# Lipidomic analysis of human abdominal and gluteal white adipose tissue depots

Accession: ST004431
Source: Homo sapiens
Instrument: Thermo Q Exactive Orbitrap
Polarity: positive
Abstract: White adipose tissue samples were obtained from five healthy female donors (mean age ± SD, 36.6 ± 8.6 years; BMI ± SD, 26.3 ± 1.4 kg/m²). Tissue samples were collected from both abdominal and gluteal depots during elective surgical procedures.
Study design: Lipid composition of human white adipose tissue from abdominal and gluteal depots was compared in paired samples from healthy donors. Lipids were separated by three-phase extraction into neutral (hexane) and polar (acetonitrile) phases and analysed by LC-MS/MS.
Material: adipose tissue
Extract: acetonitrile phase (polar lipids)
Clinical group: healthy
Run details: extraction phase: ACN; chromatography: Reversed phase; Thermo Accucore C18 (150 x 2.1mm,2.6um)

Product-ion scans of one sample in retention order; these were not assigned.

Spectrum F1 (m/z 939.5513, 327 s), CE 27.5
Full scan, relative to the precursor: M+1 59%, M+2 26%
strong (>30%): 939.5512
medium (5-30%): 473.2054
weak (<5%): 96.9646 457.2132 473.2379 530.2416 562.2311 882.4833 883.4857

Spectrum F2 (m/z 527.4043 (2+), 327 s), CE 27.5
strong (>30%): 89.0604 133.0863 177.1126
medium (5-30%): 80.0552 85.1019 87.0448 97.1018 102.0681 107.0708 117.0915 124.0811 149.1176 164.9210 199.1257 221.1386 306.8525
weak (<5%): 73.0656 131.0707

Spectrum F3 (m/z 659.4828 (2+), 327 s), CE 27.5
strong (>30%): 133.0863 177.1125
medium (5-30%): 96.9650 97.1018 102.0681 117.0915 131.0707 149.1176 221.1390 283.1756
weak (<5%): 111.1174 124.0809 146.0940 161.1177 175.0968 199.1259 265.1652 327.2013

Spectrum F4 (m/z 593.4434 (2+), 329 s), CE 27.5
strong (>30%): 89.0604 133.0863 177.1125
medium (5-30%): 83.0862 85.1019 87.0448 97.1018 102.0680 117.0914 124.0810 131.0706 146.0941 149.1176 199.1257 221.1387
weak (<5%): 107.0708 111.1172 283.1755

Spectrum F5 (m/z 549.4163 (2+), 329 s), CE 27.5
strong (>30%): 89.0604 133.0863 133.1015 177.1125
medium (5-30%): 85.1019 87.0448 107.0861 109.1017 119.0859 121.1016 135.1172 137.0964 145.1015 147.1172 149.1176 157.1016 173.1329 549.4118

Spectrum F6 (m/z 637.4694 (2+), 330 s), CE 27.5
strong (>30%): 89.0604 133.0863 177.1125 525.1816 581.2438
medium (5-30%): 96.9636 102.0681 111.1173 117.0915 124.0809 131.0705 149.1175 155.0992 221.1386 283.1762 337.0244 393.0877 469.1175

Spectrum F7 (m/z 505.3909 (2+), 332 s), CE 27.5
strong (>30%): 89.0604 133.0863 177.1125
medium (5-30%): 71.0863 85.1018 87.0447 97.1019 107.0709 117.0914 124.0811 149.1176 155.0994 158.9645 164.9209 216.9234 226.9519 232.9082 300.8954

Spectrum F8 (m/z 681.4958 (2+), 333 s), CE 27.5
strong (>30%): 133.0864 177.1126
medium (5-30%): 96.9644 97.1018 117.0914 124.0811 131.0706 149.1177 155.0994 199.1257 221.1386 645.6307
weak (<5%): 100.1127 102.0682 134.0896 239.1498 357.1469 1263.1787

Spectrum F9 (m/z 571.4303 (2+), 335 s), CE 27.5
strong (>30%): 89.0604 133.0863 177.1125
medium (5-30%): 85.1019 87.0448 96.9626 97.1018 102.0681 107.0708 117.0915 124.0812 131.0706 149.1175 155.0994 221.1389
weak (<5%): 121.1229 164.9209 199.1259

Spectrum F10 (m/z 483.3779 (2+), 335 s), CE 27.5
strong (>30%): 89.0604 133.0863 177.1127
medium (5-30%): 71.0864 73.0293 80.9487 85.1019 87.0448 102.0682 107.0708 117.0915 134.0896 135.1174 149.1175 278.8943 283.1756 288.9226 357.1476

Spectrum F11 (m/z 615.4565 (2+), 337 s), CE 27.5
strong (>30%): 89.0604 133.0863 177.1126
medium (5-30%): 85.1020 87.0448 96.9637 97.1018 102.0681 117.0915 124.0811 131.0707 134.0897 149.1177 199.1260 221.1393 343.1322
weak (<5%): 107.0709 175.0969

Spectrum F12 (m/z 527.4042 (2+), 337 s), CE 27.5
strong (>30%): 89.0604 133.0863 177.1125
medium (5-30%): 80.0553 85.1019 87.0448 102.0682 117.0915 124.0811 149.1175 164.9209 221.1387 306.8531
weak (<5%): 73.0656 97.1018 107.0709 131.0705 155.0995

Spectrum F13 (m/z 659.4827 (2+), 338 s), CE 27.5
strong (>30%): 133.0863 177.1125
medium (5-30%): 96.9650 97.1017 107.0708 111.1174 117.0915 121.1228 124.0812 131.0706 149.1176 175.0970 221.1388 283.1766
weak (<5%): 102.0682 199.1257 700.3134 719.3470

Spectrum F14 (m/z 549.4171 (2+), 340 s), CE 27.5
strong (>30%): 89.0604 133.0863
medium (5-30%): 83.0863 85.1019 87.0448 97.1018 102.0681 107.0707 117.0914 124.0811 131.0705 135.1172 149.1176 155.0993 177.1125 221.1391 549.4118
weak (<5%): 80.0552

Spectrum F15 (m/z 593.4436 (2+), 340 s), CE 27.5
strong (>30%): 89.0604 133.0863
medium (5-30%): 85.1019 87.0447 96.9645 97.1018 102.0682 107.0709 117.0915 131.0708 149.1176 155.0995 177.1126 199.1256 221.1390 283.1760 457.1857
weak (<5%): 83.0862

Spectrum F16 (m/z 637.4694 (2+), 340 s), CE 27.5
strong (>30%): 89.0604 133.0863 525.1816 581.2443
medium (5-30%): 117.0916 177.1125 337.0243 393.0869 469.1185
weak (<5%): 96.9628 97.1020 149.1178 164.9208 199.1259 221.1388 239.0475 397.0823 453.1454

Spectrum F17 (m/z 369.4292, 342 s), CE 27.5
strong (>30%): 327.0787 369.4293
medium (5-30%): 164.9209 232.9082
weak (<5%): 57.0708 69.0706 71.0863 80.9485 90.9772 95.0861 96.9651 107.9674 109.1017 123.1173 301.2122 324.3264 328.0823

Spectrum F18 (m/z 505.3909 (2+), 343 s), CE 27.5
strong (>30%): 89.0604 133.0863 177.1126
medium (5-30%): 71.0863 85.1019 87.0448 90.9773 96.9637 97.1017 102.0683 124.0809 149.1176 164.9208 216.9235 221.1385 232.9085 300.8960 348.1808

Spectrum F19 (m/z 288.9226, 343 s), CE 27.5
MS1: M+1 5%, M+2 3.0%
strong (>30%): 90.9773
medium (5-30%): 220.9351
weak (<5%): 65.9879

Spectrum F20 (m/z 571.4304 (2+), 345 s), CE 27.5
strong (>30%): 89.0604 133.0863 177.1125
medium (5-30%): 85.1019 87.0448 96.9636 97.1018 107.0708 117.0915 131.0707 149.1176 164.9208 221.1387
weak (<5%): 83.0862 102.0681 124.0811 134.0898 199.1260

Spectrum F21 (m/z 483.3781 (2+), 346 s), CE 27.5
strong (>30%): 89.0604 133.0863 177.1126
medium (5-30%): 71.0863 73.0656 80.0552 80.9486 85.1019 87.0448 90.9773 96.9644 102.0682 107.0710 135.1172 149.1176 155.0994 283.1756 357.1478

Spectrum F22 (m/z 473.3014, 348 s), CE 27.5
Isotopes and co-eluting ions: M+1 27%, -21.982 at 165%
strong (>30%): 221.0190 473.3015
weak (<5%): 262.0456 281.0766

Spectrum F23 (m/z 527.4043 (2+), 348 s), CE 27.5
strong (>30%): 89.0604 133.0863 177.1126
medium (5-30%): 73.0655 85.1019 87.0447 96.9646 102.0680 107.0708 117.0917 124.0813 131.0707 149.1177 164.9210 199.1258 221.1389
weak (<5%): 73.0292 155.0994

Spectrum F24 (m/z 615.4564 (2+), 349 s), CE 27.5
strong (>30%): 89.0604 133.0862 164.9209 177.1124
medium (5-30%): 85.1019 87.0447 96.9620 96.9655 111.1175 117.0916 124.0812 131.0708 149.1175 155.0992 199.1258 221.1393 283.1767 343.1317

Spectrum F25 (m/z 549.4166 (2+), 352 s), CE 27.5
strong (>30%): 89.0604 133.0863 177.1125
medium (5-30%): 83.0862 85.1019 87.0447 96.9646 97.1018 107.0707 117.0914 121.1227 131.0706 149.1176 155.0992 175.0967 199.1257 221.1389 549.4124

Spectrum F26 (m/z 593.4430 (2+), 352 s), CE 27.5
strong (>30%): 89.0604 133.0863 473.3016
medium (5-30%): 83.0862 85.1019 87.0448 96.9616 96.9649 97.1018 102.0682 117.0914 142.9389 149.1175 177.1125 184.0738 221.0190 221.1389
weak (<5%): 124.0809

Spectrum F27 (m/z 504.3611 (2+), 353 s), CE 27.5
strong (>30%): 102.0919 123.1173 232.9084 300.8960 340.3215 347.1776 403.2402
medium (5-30%): 81.0706 89.0604 96.9627 133.0863 202.1080 283.2639 341.3252 407.2359 463.2979 476.3176 585.3765

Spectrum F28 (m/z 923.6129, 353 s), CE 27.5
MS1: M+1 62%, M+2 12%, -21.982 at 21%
strong (>30%): 473.3015
medium (5-30%): 221.0190

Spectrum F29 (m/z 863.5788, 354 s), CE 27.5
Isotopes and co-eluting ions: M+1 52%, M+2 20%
strong (>30%): 413.2671 473.3014
medium (5-30%): 221.0191 301.1416
weak (<5%): 65.9473 96.9635

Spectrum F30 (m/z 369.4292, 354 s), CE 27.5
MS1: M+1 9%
strong (>30%): 369.4292
medium (5-30%): 164.9209 327.0785
weak (<5%): 57.0708 80.9485 83.0861 90.9773 95.0861 96.9224 96.9642 107.9674 232.9083 324.3268

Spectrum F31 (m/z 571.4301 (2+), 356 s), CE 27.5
strong (>30%): 89.0604 133.0863 177.1125
medium (5-30%): 83.0864 85.1020 87.0448 96.9618 96.9653 97.1019 107.0708 117.0915 131.0709 134.0895 149.1175 164.9210 221.1390 513.0936
weak (<5%): 121.1228

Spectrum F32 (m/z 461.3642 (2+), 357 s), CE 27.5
strong (>30%): 89.0604 133.0863 177.1125
medium (5-30%): 65.6971 65.6991 71.0864 85.1019 87.0447 96.9622 102.0681 107.0708 120.9876 121.1017 135.1172 149.1176 164.9207 348.1808 349.1842

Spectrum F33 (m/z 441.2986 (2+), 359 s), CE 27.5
strong (>30%): 441.2984
medium (5-30%): 315.1571
weak (<5%): 81.0704 89.0602 90.9773 96.9626 96.9660 102.0918 123.1173 171.0056 216.1234 220.9351 334.7287 423.4404 482.3249 501.3547 585.3763 758.2689

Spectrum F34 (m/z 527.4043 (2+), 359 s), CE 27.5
strong (>30%): 89.0604 133.0863 177.1125
medium (5-30%): 80.0552 83.0863 85.1019 87.0448 90.0637 96.9635 102.0918 107.0707 124.0809 149.1176 164.9208 283.1754 306.8529 327.2018 357.1472

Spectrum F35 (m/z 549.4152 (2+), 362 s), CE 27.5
strong (>30%): 89.0604 133.0863 177.1127
medium (5-30%): 81.0706 85.1019 87.0448 96.9643 107.0862 109.1017 121.1016 133.1015 135.1172 149.1174 157.1017 159.1175 173.1331 221.1389 549.4126

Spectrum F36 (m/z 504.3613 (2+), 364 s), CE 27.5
strong (>30%): 102.0919 340.3215 347.1775 403.2403 407.2351
medium (5-30%): 81.0706 89.0604 96.9631 123.1172 133.0863 202.1077 232.9082 283.2637 284.1863 291.1148 300.8960 463.2980 585.3751

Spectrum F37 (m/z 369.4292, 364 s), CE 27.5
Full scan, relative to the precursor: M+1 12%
strong (>30%): 369.4291
medium (5-30%): 164.9207 327.0786
weak (<5%): 57.0707 60.0816 71.0863 80.9485 90.9773 95.0860 96.9641 107.9674 123.1169 232.9083 324.3270 328.0825

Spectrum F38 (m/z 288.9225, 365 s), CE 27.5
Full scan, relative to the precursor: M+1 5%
strong (>30%): 90.9773
medium (5-30%): 220.9348

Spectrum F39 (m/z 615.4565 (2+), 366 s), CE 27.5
strong (>30%): 89.0604 133.0863 177.1124
medium (5-30%): 85.1019 87.0447 90.0638 96.9626 97.1018 102.0681 117.0917 131.0706 134.0899 149.1177 164.9211 221.1397 343.1324 411.1184 788.1012

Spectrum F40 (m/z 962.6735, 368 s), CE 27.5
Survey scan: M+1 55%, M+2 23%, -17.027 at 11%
strong (>30%): 219.1747 415.1766 443.1710 471.2388 527.2997 563.2273
medium (5-30%): 96.9648 340.3203 472.4429 499.2344 555.2943 591.2227 619.2921 693.5827

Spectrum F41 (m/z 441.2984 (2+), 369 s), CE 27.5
strong (>30%): 441.2984
medium (5-30%): 315.1572
weak (<5%): 81.0704 82.9454 83.0861 90.9773 96.9635 102.0918 119.0858 123.1173 171.0055 202.1077 216.1235 220.9349 284.6845 334.7292 482.3247 501.3558

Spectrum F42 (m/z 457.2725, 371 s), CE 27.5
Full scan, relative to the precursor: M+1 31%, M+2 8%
strong (>30%): 80.9487 83.0862 90.9773 96.9626 96.9656 164.9212 372.1682 457.2780
medium (5-30%): 57.0707 89.9436 96.0145 102.0918 107.8470 107.9674 129.0544 178.0939

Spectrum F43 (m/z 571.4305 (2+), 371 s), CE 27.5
strong (>30%): 89.0604 133.0863
medium (5-30%): 85.1019 87.0448 90.0638 96.9622 96.9655 107.0709 111.1171 117.0914 124.0809 134.0898 149.1176 164.9211 177.1125 221.1388 372.2309
weak (<5%): 994.7707

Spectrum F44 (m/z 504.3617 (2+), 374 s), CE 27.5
strong (>30%): 102.0919 232.9083 300.8960 340.3215 347.1773 403.2405 407.2359
medium (5-30%): 89.0604 96.9641 123.1172 164.9210 202.1079 283.2646 291.1149 341.3247 459.3020 463.2982 585.3752

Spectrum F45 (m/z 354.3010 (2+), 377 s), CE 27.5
strong (>30%): 58.0660 103.0760 123.1172 258.1705 311.2949 354.3005 368.3530
medium (5-30%): 62.0609 65.7557 81.0706 84.0815 102.0919 140.1436 212.1649 312.2984 380.2804 397.3065 568.4566

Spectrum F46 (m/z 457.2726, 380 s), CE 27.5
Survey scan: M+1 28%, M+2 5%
strong (>30%): 83.0862 96.9629 96.9657 109.1018 164.9207 372.1668 457.2785
medium (5-30%): 80.9485 82.9457 89.0604 90.0132 90.9774 95.0862 100.1117 135.0033 153.8846 324.8895 437.7960

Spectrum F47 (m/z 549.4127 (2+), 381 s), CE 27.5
strong (>30%): 89.0604 95.0862 96.9638 119.0860 121.1016 123.1172 133.0650 133.0863
medium (5-30%): 81.0706 133.1016 145.1017 147.1173 157.1016 159.1174 177.1127 203.1434 209.1328 549.4133

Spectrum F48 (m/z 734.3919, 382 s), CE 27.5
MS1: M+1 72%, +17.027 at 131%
strong (>30%): 734.3917
medium (5-30%): 89.0603 90.9770 96.9626 96.9653 103.0649 124.9361 132.8549 176.2250 184.0741 288.8963 454.1871 472.7847 501.8670 548.2148 669.9697 692.3425 719.3692

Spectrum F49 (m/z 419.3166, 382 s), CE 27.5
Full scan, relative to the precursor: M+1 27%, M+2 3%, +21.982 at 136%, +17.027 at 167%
strong (>30%): 57.0708 71.0864 85.1019 149.0237
medium (5-30%): 167.0343 191.0706 209.0812
weak (<5%): 65.9382 65.9402 96.9642 123.1173 164.9208 201.1125 202.1165

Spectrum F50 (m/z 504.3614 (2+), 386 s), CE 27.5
strong (>30%): 102.0919 232.9082 300.8957 340.3215 347.1777 403.2399
medium (5-30%): 81.0705 89.0603 96.9224 96.9631 123.1171 164.9206 283.2637 284.1861 341.3241 407.2354 463.2982 585.3748

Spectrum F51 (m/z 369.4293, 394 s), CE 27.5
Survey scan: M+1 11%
strong (>30%): 327.0785 369.4290
medium (5-30%): 164.9209
weak (<5%): 57.0708 80.9486 81.0705 90.9773 96.9628 107.9673 109.1016 123.1172 232.9081 324.3268

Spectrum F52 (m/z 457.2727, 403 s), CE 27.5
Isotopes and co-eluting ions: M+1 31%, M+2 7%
strong (>30%): 80.9486 82.9456 83.0863 90.9774 96.9622 96.9653 97.1017 107.9673 114.9543 123.1170 135.0032 164.9212 342.4177 353.2881 366.4493 372.1670 433.2800 457.2778

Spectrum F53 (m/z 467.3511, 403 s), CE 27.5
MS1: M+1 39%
strong (>30%): 467.3512
medium (5-30%): 68.9778 69.0707 80.9485 85.1019 89.0604 90.9774 96.9631 109.1016 164.9211 169.1191 225.1578 310.2172 410.9999 422.3419

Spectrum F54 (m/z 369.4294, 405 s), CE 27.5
strong (>30%): 327.0785 369.4291
medium (5-30%): 164.9208 232.9080
weak (<5%): 80.9485 81.0705 90.9772 95.0861 96.9624 96.9655 107.9673 123.1171 158.9645 324.3264 328.0825

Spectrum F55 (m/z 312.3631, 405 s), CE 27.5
strong (>30%): 312.3629
medium (5-30%): 90.9773 107.9674
weak (<5%): 57.0707 96.9644 98.9846 158.9644 164.9208 172.2064

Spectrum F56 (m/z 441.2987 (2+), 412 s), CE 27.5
strong (>30%): 441.2985
medium (5-30%): 315.1572 380.3893
weak (<5%): 66.0585 66.0605 71.0863 90.9773 96.9652 102.0918 105.0341 123.1173 171.0055 216.1237 284.6846 288.9232 334.7279 482.3254 501.3562

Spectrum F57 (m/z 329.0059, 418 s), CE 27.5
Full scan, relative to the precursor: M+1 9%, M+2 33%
strong (>30%): 98.9848 159.0421
medium (5-30%): 57.0708 96.9634 107.9674 174.9925 176.9899
weak (<5%): 84.0815 109.1015 116.9952 129.0187 157.0134

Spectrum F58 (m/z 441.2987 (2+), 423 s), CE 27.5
strong (>30%): 441.2985
medium (5-30%): 96.9646 315.1572 380.3892
weak (<5%): 71.0863 81.0706 90.9773 102.0918 105.0340 123.1174 216.1234 220.9347 234.1781 284.1869 284.6843 288.9230 334.7280 482.3263

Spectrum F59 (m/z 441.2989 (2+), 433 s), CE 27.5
strong (>30%): 441.2982
medium (5-30%): 65.6226 315.1574 334.7278 380.3889
weak (<5%): 65.6208 90.9772 96.9623 96.9656 102.0918 105.0339 119.0860 123.1173 164.9208 216.1239 220.9349 284.6847 482.3250

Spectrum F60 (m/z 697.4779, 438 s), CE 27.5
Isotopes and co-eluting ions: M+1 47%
strong (>30%): 697.4772
medium (5-30%): 96.9638 357.1485
weak (<5%): 52.0047 72.0163 90.9772 98.0992 103.0249 194.7953 240.1745 264.9827 288.9233 326.8766 418.9596 419.2890 423.0518 425.1333 474.1653

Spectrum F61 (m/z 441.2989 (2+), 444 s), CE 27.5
strong (>30%): 441.2986
medium (5-30%): 65.6992 65.7011 96.9639 315.1573
weak (<5%): 83.0862 90.9773 97.1018 105.0340 119.0859 123.1173 164.9206 216.1238 220.9350 334.7285 373.1237 380.3895 482.3240

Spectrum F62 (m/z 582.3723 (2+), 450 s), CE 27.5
strong (>30%): 467.2354 537.3141
medium (5-30%): 96.9623 105.0341 283.0975 397.1577 443.3171 527.2944 597.3719
weak (<5%): 89.0602 96.9655 164.9212 242.9263 371.1638 448.6019 474.7240 526.1838 537.3558

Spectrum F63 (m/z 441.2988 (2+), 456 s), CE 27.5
strong (>30%): 441.2985
medium (5-30%): 65.6380 96.9627 315.1576 380.3895
weak (<5%): 65.6362 89.0604 96.9660 102.0919 105.0340 119.0861 123.1172 135.0031 164.9210 216.1234 220.9350 288.9213 482.3255

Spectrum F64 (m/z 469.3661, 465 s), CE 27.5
strong (>30%): 189.0163 329.1729 469.3668
medium (5-30%): 171.0057
weak (<5%): 57.0708 89.0604 96.9633 128.9539 133.0863 231.0634 343.1328 370.2005

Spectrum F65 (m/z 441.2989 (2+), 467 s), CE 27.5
strong (>30%): 441.2985
medium (5-30%): 66.3499 96.9646 119.0859 315.1569 334.7281 380.3892
weak (<5%): 66.3519 66.3532 71.0862 83.0863 89.0603 90.9773 102.0920 123.1174 216.1231 220.9348 373.1208

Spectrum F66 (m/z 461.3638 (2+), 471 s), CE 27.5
strong (>30%): 71.0864 85.1019 89.0604 149.0237
medium (5-30%): 96.9647 99.1175 120.9878 133.0863 135.1171 149.1177 167.0344 177.1123 191.0706 191.1796 209.0814 222.8792
weak (<5%): 107.0861 228.9215

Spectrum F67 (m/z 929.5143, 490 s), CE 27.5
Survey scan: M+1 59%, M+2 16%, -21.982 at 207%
strong (>30%): 286.9909
medium (5-30%): 305.0014 929.5144
weak (<5%): 268.9803 328.0172 347.0488 463.2211 485.2049

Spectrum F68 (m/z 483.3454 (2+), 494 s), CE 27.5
strong (>30%): 89.0604 133.0863 483.3448
medium (5-30%): 96.9633 135.1173 177.1125 283.1756 357.1476
weak (<5%): 80.9485 85.1018 90.9772 107.0708 134.0896 149.1174 191.1800 284.1785 288.9214 329.1727

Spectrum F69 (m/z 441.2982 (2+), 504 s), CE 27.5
strong (>30%): 441.2984
medium (5-30%): 65.6533 96.9641 220.9348 315.1572 334.7285
weak (<5%): 65.6552 81.0705 83.0861 90.9772 102.0919 105.0340 123.1173 164.9206 216.1246 580.6657 594.3433 597.1586

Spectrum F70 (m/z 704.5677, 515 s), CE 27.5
strong (>30%): 184.0737
medium (5-30%): 86.0971
weak (<5%): 185.0770 186.0779

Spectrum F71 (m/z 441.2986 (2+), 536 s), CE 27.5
strong (>30%): 441.2984
medium (5-30%): 66.3466 315.1572
weak (<5%): 66.3448 71.0863 83.0862 90.9773 95.0863 96.9626 96.9656 109.1017 119.0857 123.1173 164.9209 216.1228 334.7279 343.1306 487.1304

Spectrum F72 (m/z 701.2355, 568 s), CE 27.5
strong (>30%): 184.0738
medium (5-30%): 91.0581 285.0104 299.0622 355.0706 356.0710 359.0284
weak (<5%): 73.0474 86.0971 96.9641 133.1047 223.0639 225.0435 286.0101 300.0626 360.0290 415.1280 416.1294

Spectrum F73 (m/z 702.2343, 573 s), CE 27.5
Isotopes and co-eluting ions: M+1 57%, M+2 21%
strong (>30%): 184.0738
medium (5-30%): 73.0475 91.0580 185.0773 223.0639 285.0106 287.0072 299.0622 301.0585 355.0705 356.0715 357.0679 359.0291 361.0257
weak (<5%): 86.0971 89.0604 133.0863 133.1048

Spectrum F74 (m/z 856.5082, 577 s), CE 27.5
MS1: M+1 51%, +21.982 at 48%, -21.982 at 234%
strong (>30%): 485.2051 769.4766
medium (5-30%): 124.9380 142.9485 465.2366
weak (<5%): 146.9820 184.0740 229.9805 667.5273 673.5181
